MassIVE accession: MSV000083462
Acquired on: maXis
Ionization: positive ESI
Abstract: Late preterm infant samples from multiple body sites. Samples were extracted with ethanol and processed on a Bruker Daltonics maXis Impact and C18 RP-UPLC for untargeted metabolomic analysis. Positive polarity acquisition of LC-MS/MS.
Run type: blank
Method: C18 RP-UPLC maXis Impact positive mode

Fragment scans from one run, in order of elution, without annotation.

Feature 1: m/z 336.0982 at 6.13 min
ions = [(77.041, 3), (95.050, 6), (105.035, 97), (106.039, 9), (149.062, 100), (150.065, 21), (151.067, 6), (160.993, 11), (179.004, 27), (197.014, 48), (198.019, 4), (215.025, 74), (216.028, 7), (233.035, 5), (241.040, 2), (267.058, 8), (285.068, 11)]

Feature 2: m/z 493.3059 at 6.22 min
ions = [(105.035, 40), (149.061, 64), (179.004, 5), (197.015, 6), (215.024, 9), (267.058, 8), (285.067, 15), (326.164, 12), (334.099, 100), (335.104, 11), (335.171, 7), (355.222, 11), (371.086, 13), (373.230, 15), (389.096, 10), (475.113, 27), (476.112, 7), (491.305, 5)]

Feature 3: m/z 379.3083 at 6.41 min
ions = [(85.103, 10), (133.087, 7), (135.120, 7), (175.017, 100), (193.029, 17), (249.088, 9), (249.150, 6), (267.155, 5), (377.242, 7)]

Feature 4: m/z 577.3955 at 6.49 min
ions = [(149.062, 3), (261.070, 1), (261.111, 34), (262.112, 6), (267.158, 3), (275.131, 3), (337.107, 67), (338.111, 14), (339.118, 2), (339.180, 2), (361.200, 2), (365.138, 3), (574.400, 2), (575.347, 4), (577.396, 100)]

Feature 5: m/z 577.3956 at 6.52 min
ions = [(149.062, 5), (227.130, 3), (233.080, 3), (261.111, 58), (262.115, 9), (263.125, 3), (267.159, 5), (275.129, 4), (276.133, 2), (337.107, 97), (337.199, 5), (338.109, 19), (361.201, 2), (365.141, 13), (366.138, 2), (574.404, 2), (575.338, 6), (577.396, 100)]

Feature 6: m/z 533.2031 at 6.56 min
ions = [(105.034, 77), (106.038, 7), (149.059, 6), (163.076, 64), (164.079, 7), (179.002, 4), (197.013, 8), (215.024, 10), (359.082, 7), (362.129, 97), (363.133, 11), (399.113, 10), (503.140, 100), (504.143, 31), (505.146, 7), (521.151, 12), (522.153, 5), (531.367, 10)]

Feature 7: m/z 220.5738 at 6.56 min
ions = [(56.970, 4), (77.040, 5), (95.051, 7), (105.035, 84), (106.037, 6), (150.984, 38), (151.987, 4), (160.992, 24), (168.995, 22), (179.002, 44), (197.012, 65), (198.015, 11), (209.026, 5), (215.024, 100), (216.028, 7)]

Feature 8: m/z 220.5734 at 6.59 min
ions = [(77.039, 7), (95.051, 16), (105.035, 70), (106.039, 9), (150.984, 32), (160.992, 17), (167.004, 6), (168.995, 21), (179.002, 43), (197.013, 94), (198.015, 9), (215.023, 100), (216.028, 9)]

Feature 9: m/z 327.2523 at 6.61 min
ions = [(98.984, 11), (105.035, 19), (110.984, 5), (138.979, 10), (156.990, 26), (163.071, 4), (197.013, 10), (213.053, 3), (215.027, 12), (233.071, 3), (327.252, 100)]

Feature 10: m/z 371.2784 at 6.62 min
ions = [(105.035, 17), (150.983, 2), (156.980, 1), (163.076, 10), (168.999, 2), (212.984, 2), (253.018, 3), (371.278, 100)]

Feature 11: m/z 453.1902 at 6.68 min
ions = [(89.061, 3), (101.098, 2), (105.034, 3), (133.086, 2), (149.060, 4), (155.071, 8), (163.073, 3), (163.135, 4), (173.081, 3), (197.013, 2), (217.108, 2), (255.162, 2), (282.174, 3), (285.081, 2), (295.078, 2), (331.155, 10), (332.156, 3), (453.190, 100)]

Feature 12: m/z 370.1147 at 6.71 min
ions = [(95.050, 4), (105.034, 100), (106.038, 7), (150.984, 3), (163.075, 35), (164.079, 5), (209.026, 4), (212.985, 3), (253.015, 7), (357.042, 3)]

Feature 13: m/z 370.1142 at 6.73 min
ions = [(95.049, 3), (105.034, 100), (106.037, 8), (150.983, 3), (163.076, 46), (164.079, 6), (209.024, 3), (212.985, 2), (235.008, 2), (253.016, 10)]

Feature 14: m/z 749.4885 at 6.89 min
ions = [(89.062, 36), (102.070, 16), (121.068, 25), (124.083, 19), (133.089, 100), (144.079, 16), (146.097, 17), (147.083, 15), (155.103, 14), (165.094, 13), (166.094, 16), (177.116, 46), (247.211, 46), (291.238, 50), (451.241, 13), (746.454, 52), (746.959, 42), (747.468, 23)]

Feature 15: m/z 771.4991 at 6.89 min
ions = [(89.062, 35), (121.068, 21), (124.084, 19), (133.089, 100), (144.080, 24), (146.097, 16), (155.103, 18), (165.095, 13), (166.095, 16), (177.116, 57), (221.143, 17), (247.212, 59), (291.238, 49), (407.214, 14), (451.241, 17), (768.468, 58), (768.973, 60), (769.483, 35)]

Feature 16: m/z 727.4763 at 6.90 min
ions = [(89.062, 37), (102.070, 19), (121.068, 25), (124.083, 28), (133.089, 100), (144.080, 18), (146.097, 16), (147.084, 14), (155.103, 16), (165.095, 18), (166.094, 12), (177.116, 50), (221.143, 15), (247.211, 56), (291.239, 49), (724.440, 62), (724.945, 47), (725.449, 28)]

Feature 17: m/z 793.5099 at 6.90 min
ions = [(89.062, 33), (121.068, 19), (124.084, 15), (133.089, 100), (144.080, 23), (155.102, 15), (165.095, 15), (166.094, 17), (177.116, 49), (188.107, 15), (221.143, 15), (247.211, 58), (291.239, 53), (451.241, 18), (790.483, 57), (790.987, 61), (791.497, 33), (792.002, 15)]

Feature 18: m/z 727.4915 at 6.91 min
ions = [(89.065, 46), (102.073, 21), (121.070, 29), (124.086, 25), (133.092, 100), (144.083, 13), (146.100, 16), (147.086, 16), (155.106, 13), (165.098, 20), (166.098, 15), (177.120, 47), (221.147, 12), (247.217, 59), (291.245, 47), (724.458, 63), (724.962, 50), (725.467, 26)]

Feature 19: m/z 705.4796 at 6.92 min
ions = [(89.065, 4), (102.072, 2), (121.070, 3), (124.087, 3), (133.092, 11), (155.106, 2), (163.083, 3), (165.098, 2), (177.120, 5), (247.216, 6), (291.245, 5), (365.153, 100), (366.156, 20), (367.158, 2), (702.444, 7), (702.948, 6), (703.449, 3)]

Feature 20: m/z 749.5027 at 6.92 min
ions = [(89.064, 37), (102.073, 20), (121.070, 26), (124.087, 23), (133.092, 100), (144.084, 24), (147.087, 16), (155.106, 16), (165.098, 19), (166.098, 20), (177.120, 49), (247.217, 60), (291.245, 48), (407.223, 16), (451.251, 17), (746.472, 69), (746.975, 54), (747.482, 32)]

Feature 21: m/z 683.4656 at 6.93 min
ions = [(89.064, 36), (102.073, 19), (121.070, 33), (124.086, 30), (133.092, 100), (144.083, 13), (146.100, 14), (147.087, 16), (155.106, 16), (165.098, 21), (166.099, 11), (177.121, 41), (221.148, 14), (247.217, 54), (291.245, 38), (680.431, 68), (680.932, 54), (681.435, 28)]

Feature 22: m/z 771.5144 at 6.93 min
ions = [(89.064, 39), (102.073, 18), (121.070, 21), (124.086, 24), (133.092, 100), (144.084, 27), (146.100, 16), (147.087, 15), (165.098, 15), (166.098, 20), (177.120, 51), (221.149, 16), (247.217, 56), (291.245, 41), (451.251, 17), (768.485, 66), (768.992, 62), (769.494, 33)]

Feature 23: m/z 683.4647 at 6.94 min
ions = [(89.065, 41), (102.073, 25), (121.071, 34), (124.087, 24), (133.092, 100), (144.084, 14), (146.101, 12), (147.087, 16), (165.099, 20), (166.099, 12), (177.121, 41), (247.217, 59), (291.246, 42), (407.223, 12), (451.252, 12), (680.433, 81), (680.935, 59), (681.437, 30)]

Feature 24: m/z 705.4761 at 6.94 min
ions = [(89.065, 22), (102.073, 11), (121.071, 19), (124.087, 14), (133.092, 54), (144.084, 12), (146.101, 9), (147.086, 9), (165.099, 12), (177.120, 26), (247.217, 33), (291.246, 25), (365.154, 100), (366.158, 19), (407.224, 9), (702.448, 47), (702.950, 38), (703.451, 19)]

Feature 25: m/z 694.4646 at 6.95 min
ions = [(89.065, 47), (121.070, 25), (133.092, 100), (144.084, 41), (147.086, 15), (165.099, 21), (166.098, 29), (177.121, 46), (221.149, 19), (247.218, 67), (248.221, 15), (291.246, 58), (363.194, 15), (407.224, 42), (451.252, 51), (495.282, 33), (691.435, 18), (691.935, 13)]

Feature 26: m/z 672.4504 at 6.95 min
ions = [(89.065, 46), (121.071, 24), (133.093, 100), (144.084, 32), (147.088, 18), (165.099, 21), (166.098, 24), (177.121, 50), (221.147, 16), (247.218, 72), (248.222, 15), (291.246, 49), (363.196, 20), (407.223, 44), (451.252, 47), (495.280, 33), (539.309, 12), (669.418, 15)]

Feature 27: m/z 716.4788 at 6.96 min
ions = [(89.065, 56), (121.071, 22), (133.092, 100), (144.084, 38), (147.088, 17), (165.098, 14), (166.099, 27), (177.121, 59), (221.149, 22), (247.217, 66), (248.221, 15), (291.246, 54), (363.195, 15), (407.224, 37), (451.252, 42), (495.282, 30), (713.444, 26), (713.945, 20)]

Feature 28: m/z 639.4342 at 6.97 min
ions = [(89.065, 42), (102.073, 21), (121.071, 53), (124.087, 28), (133.092, 100), (144.084, 14), (147.088, 18), (155.107, 13), (165.098, 24), (177.121, 38), (247.217, 59), (248.221, 12), (291.245, 28), (407.224, 13), (451.251, 12), (636.403, 97), (636.906, 79), (637.407, 40)]

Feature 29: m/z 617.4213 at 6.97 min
ions = [(89.065, 34), (102.073, 18), (121.070, 43), (124.087, 20), (133.092, 81), (144.084, 16), (147.088, 19), (155.107, 12), (165.098, 17), (177.120, 35), (247.217, 58), (291.245, 32), (407.222, 12), (451.253, 15), (540.033, 15), (614.390, 100), (614.890, 67), (615.392, 35)]

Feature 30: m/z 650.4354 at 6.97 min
ions = [(89.064, 47), (121.071, 28), (133.092, 100), (144.083, 35), (147.086, 19), (165.100, 20), (166.098, 28), (177.121, 51), (247.217, 79), (248.220, 21), (291.245, 56), (363.194, 20), (407.222, 61), (451.251, 51), (452.254, 18), (495.279, 37), (539.308, 19), (647.403, 20)]

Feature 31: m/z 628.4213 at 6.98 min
ions = [(89.065, 49), (121.071, 24), (133.092, 100), (144.084, 39), (147.087, 24), (165.098, 25), (166.098, 24), (177.120, 48), (188.113, 14), (247.218, 66), (248.222, 15), (291.246, 46), (363.196, 18), (407.223, 52), (408.227, 13), (451.253, 54), (495.281, 33), (625.391, 22)]

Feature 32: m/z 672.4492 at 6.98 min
ions = [(89.065, 62), (121.070, 30), (133.093, 100), (144.083, 38), (147.087, 17), (165.099, 24), (166.098, 28), (177.121, 56), (188.112, 17), (221.149, 18), (247.218, 83), (291.246, 58), (292.249, 15), (363.196, 22), (407.224, 49), (451.251, 49), (495.282, 38), (669.414, 25)]

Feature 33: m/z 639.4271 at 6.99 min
ions = [(89.064, 40), (102.073, 20), (121.070, 41), (124.086, 20), (133.092, 84), (144.083, 18), (146.101, 13), (147.087, 16), (149.102, 13), (165.099, 20), (177.120, 37), (247.217, 53), (291.245, 27), (407.222, 13), (451.252, 18), (636.402, 100), (636.904, 68), (637.407, 39)]

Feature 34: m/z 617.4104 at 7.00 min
ions = [(89.064, 35), (102.073, 12), (121.070, 35), (124.086, 17), (133.092, 66), (144.084, 15), (147.088, 11), (165.098, 18), (177.121, 30), (247.217, 43), (291.246, 27), (319.239, 13), (407.224, 12), (451.253, 11), (540.033, 15), (614.389, 100), (614.891, 57), (615.391, 29)]

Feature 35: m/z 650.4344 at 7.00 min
ions = [(89.064, 54), (121.070, 37), (133.093, 100), (144.084, 34), (147.087, 26), (166.098, 32), (177.120, 56), (221.148, 19), (247.217, 67), (248.220, 16), (291.246, 42), (337.120, 37), (363.194, 22), (407.223, 55), (451.251, 58), (495.280, 34), (539.306, 18), (647.401, 27)]

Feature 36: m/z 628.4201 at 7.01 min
ions = [(89.064, 43), (121.070, 35), (133.092, 100), (144.083, 31), (147.087, 23), (149.104, 14), (165.099, 18), (166.097, 17), (177.120, 44), (247.217, 66), (248.220, 14), (291.245, 41), (363.195, 20), (407.222, 45), (451.250, 59), (495.279, 37), (539.309, 13), (625.388, 28)]

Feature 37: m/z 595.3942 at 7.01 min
ions = [(89.065, 38), (102.073, 15), (121.070, 40), (124.087, 14), (133.092, 66), (144.084, 13), (147.088, 11), (165.099, 14), (166.098, 10), (177.120, 28), (247.217, 44), (291.246, 23), (407.225, 13), (451.251, 15), (495.281, 11), (592.375, 100), (592.876, 63), (593.376, 32)]

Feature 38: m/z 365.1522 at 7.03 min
ions = [(85.106, 4), (105.038, 12), (109.106, 4), (149.065, 4), (243.114, 6), (365.151, 100)]

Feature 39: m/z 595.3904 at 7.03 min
ions = [(89.064, 5), (102.072, 2), (121.070, 5), (124.087, 2), (133.092, 10), (144.083, 2), (147.087, 2), (165.097, 2), (177.120, 4), (247.216, 5), (291.245, 3), (407.221, 2), (451.250, 2), (495.277, 2), (592.375, 12), (592.876, 8), (593.377, 4), (595.383, 100)]

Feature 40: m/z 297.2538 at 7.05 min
ions = [(67.059, 5), (79.058, 5), (81.074, 11), (93.075, 8), (95.090, 24), (97.105, 5), (107.091, 7), (109.105, 16), (121.106, 9), (135.122, 8), (141.133, 6), (153.134, 5), (155.150, 6), (169.129, 22), (169.165, 33), (183.145, 100), (184.149, 11), (251.247, 14)]

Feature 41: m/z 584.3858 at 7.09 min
ions = [(89.063, 43), (117.096, 12), (121.070, 37), (133.091, 100), (144.082, 21), (147.086, 13), (149.098, 11), (166.097, 16), (177.118, 49), (241.224, 58), (247.215, 49), (291.244, 24), (363.186, 16), (407.217, 39), (451.242, 31), (495.275, 30), (581.359, 16), (582.383, 28)]

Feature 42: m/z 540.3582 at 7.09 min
ions = [(89.063, 60), (121.068, 36), (124.085, 20), (133.091, 100), (144.083, 20), (149.066, 22), (165.096, 19), (166.096, 18), (177.118, 41), (241.223, 39), (247.213, 24), (291.241, 32), (407.220, 35), (451.245, 38), (495.281, 29), (538.354, 56), (538.858, 21), (540.358, 26)]

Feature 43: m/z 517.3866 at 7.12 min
ions = [(85.104, 1), (89.063, 2), (121.068, 2), (124.084, 1), (133.090, 4), (147.085, 1), (177.118, 3), (247.213, 2), (407.219, 1), (449.183, 2), (451.245, 1), (472.199, 1), (474.196, 1), (495.272, 1), (514.315, 1), (515.338, 2), (515.380, 2), (517.389, 100)]

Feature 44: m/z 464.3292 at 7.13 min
ions = [(85.106, 17), (89.064, 68), (121.068, 23), (133.090, 60), (156.082, 17), (177.118, 19), (289.174, 16), (333.202, 19), (337.175, 24), (375.212, 18), (377.207, 30), (415.196, 59), (416.203, 23), (433.206, 100), (434.215, 35), (435.204, 18), (451.218, 83), (452.222, 20)]

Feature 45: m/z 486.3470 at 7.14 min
ions = [(89.062, 80), (102.071, 27), (121.068, 57), (133.090, 100), (147.081, 19), (165.096, 30), (177.120, 36), (247.213, 67), (248.216, 24), (289.174, 22), (291.239, 25), (333.199, 43), (375.211, 21), (401.177, 37), (419.197, 49), (419.239, 27), (420.239, 27), (437.200, 29)]

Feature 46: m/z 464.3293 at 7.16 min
ions = [(85.105, 33), (89.063, 81), (111.046, 17), (133.090, 100), (142.064, 19), (156.080, 17), (177.118, 36), (186.092, 17), (289.172, 32), (333.198, 19), (337.172, 18), (377.206, 30), (415.199, 39), (416.199, 24), (433.208, 82), (434.208, 33), (451.220, 59), (452.226, 21)]

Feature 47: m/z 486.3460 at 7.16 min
ions = [(89.063, 62), (102.071, 22), (121.066, 29), (133.091, 100), (144.081, 22), (149.101, 16), (155.108, 16), (163.085, 20), (165.097, 16), (177.118, 49), (247.213, 41), (289.171, 35), (291.241, 25), (333.196, 22), (375.210, 17), (401.184, 23), (419.190, 51), (437.201, 31)]

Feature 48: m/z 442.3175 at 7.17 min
ions = [(85.104, 26), (89.063, 67), (107.089, 26), (121.070, 59), (133.089, 100), (134.092, 19), (135.085, 21), (147.119, 21), (159.123, 28), (165.094, 27), (177.118, 29), (221.145, 21), (247.214, 42), (289.168, 29), (331.186, 21), (333.200, 48), (375.212, 32), (434.211, 21)]

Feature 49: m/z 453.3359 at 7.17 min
ions = [(85.105, 6), (89.063, 42), (124.083, 12), (133.091, 43), (134.093, 10), (155.104, 7), (177.118, 17), (207.061, 7), (241.226, 6), (251.084, 9), (277.104, 9), (428.283, 17), (428.790, 7), (429.287, 10), (450.298, 100), (450.801, 83), (451.302, 27), (451.795, 7)]

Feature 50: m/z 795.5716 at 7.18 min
ions = [(133.091, 1), (177.118, 1), (793.556, 4), (795.572, 100)]

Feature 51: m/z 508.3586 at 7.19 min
ions = [(71.090, 9), (85.103, 15), (89.063, 50), (111.120, 10), (117.097, 6), (133.066, 8), (133.091, 100), (134.092, 7), (149.063, 7), (177.118, 45), (221.145, 10), (243.128, 6), (289.169, 10), (327.210, 9), (333.199, 18), (362.242, 8), (419.238, 11), (433.205, 7)]

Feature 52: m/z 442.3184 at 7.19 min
ions = [(85.105, 18), (89.064, 47), (117.092, 23), (121.069, 45), (121.105, 16), (133.090, 100), (144.083, 28), (149.099, 19), (165.095, 23), (166.096, 18), (177.118, 39), (289.170, 56), (333.195, 46), (377.230, 16), (391.344, 19), (419.234, 24), (434.219, 20), (437.253, 19)]

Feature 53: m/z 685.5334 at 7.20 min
ions = [(85.105, 6), (87.047, 4), (89.063, 31), (99.122, 4), (111.120, 4), (117.096, 5), (131.076, 4), (133.091, 76), (134.093, 5), (177.117, 34), (221.145, 6), (265.171, 4), (503.325, 4), (516.344, 6), (516.841, 4), (683.457, 100), (683.932, 5), (685.527, 4)]

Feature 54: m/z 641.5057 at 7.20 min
ions = [(71.089, 3), (85.105, 5), (89.063, 25), (111.120, 3), (113.137, 3), (117.095, 3), (133.090, 54), (134.094, 4), (149.066, 3), (175.101, 2), (177.118, 24), (221.147, 4), (315.301, 3), (459.289, 3), (472.315, 9), (472.816, 4), (639.430, 100), (639.906, 6)]

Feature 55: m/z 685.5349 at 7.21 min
ions = [(71.090, 7), (85.105, 13), (87.048, 5), (89.064, 56), (99.120, 5), (117.095, 11), (127.153, 7), (131.073, 7), (133.091, 100), (134.096, 7), (177.118, 55), (221.146, 10), (503.326, 5), (516.345, 8), (516.843, 5), (683.458, 85), (683.932, 5), (685.527, 7)]

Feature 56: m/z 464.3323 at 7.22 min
ions = [(71.090, 10), (89.064, 76), (97.105, 12), (133.091, 100), (177.118, 41), (221.145, 10), (239.155, 13), (283.183, 14), (289.172, 15), (333.198, 27), (375.211, 10), (377.226, 11), (415.199, 43), (416.202, 11), (419.237, 12), (433.210, 52), (434.205, 12), (451.220, 25)]

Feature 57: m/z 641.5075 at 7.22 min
ions = [(71.088, 7), (85.106, 14), (89.064, 54), (99.120, 5), (113.137, 6), (127.153, 4), (133.090, 100), (134.093, 6), (175.103, 4), (177.119, 50), (178.120, 4), (221.146, 12), (415.270, 4), (459.294, 7), (472.312, 12), (472.816, 7), (639.431, 93), (639.904, 5)]

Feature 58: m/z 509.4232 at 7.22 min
ions = [(71.089, 3), (85.105, 7), (89.063, 19), (97.106, 2), (133.091, 31), (177.118, 11), (221.145, 2), (289.171, 3), (327.209, 4), (331.182, 2), (333.203, 4), (375.214, 3), (377.230, 3), (419.243, 2), (433.209, 3), (507.348, 100)]

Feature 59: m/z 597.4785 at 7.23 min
ions = [(85.105, 12), (87.048, 4), (89.064, 44), (111.120, 5), (117.096, 7), (125.137, 5), (133.091, 92), (134.094, 6), (177.119, 42), (178.122, 4), (221.146, 8), (233.086, 9), (381.108, 11), (415.270, 8), (428.286, 14), (428.787, 5), (479.185, 4), (595.404, 100)]

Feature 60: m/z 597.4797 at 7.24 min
ions = [(71.090, 7), (85.104, 14), (89.064, 61), (99.120, 6), (111.121, 6), (113.136, 7), (117.096, 7), (127.152, 6), (133.091, 100), (134.094, 8), (177.118, 37), (221.147, 8), (233.087, 9), (381.108, 9), (415.268, 8), (428.288, 16), (428.787, 7), (595.404, 73)]
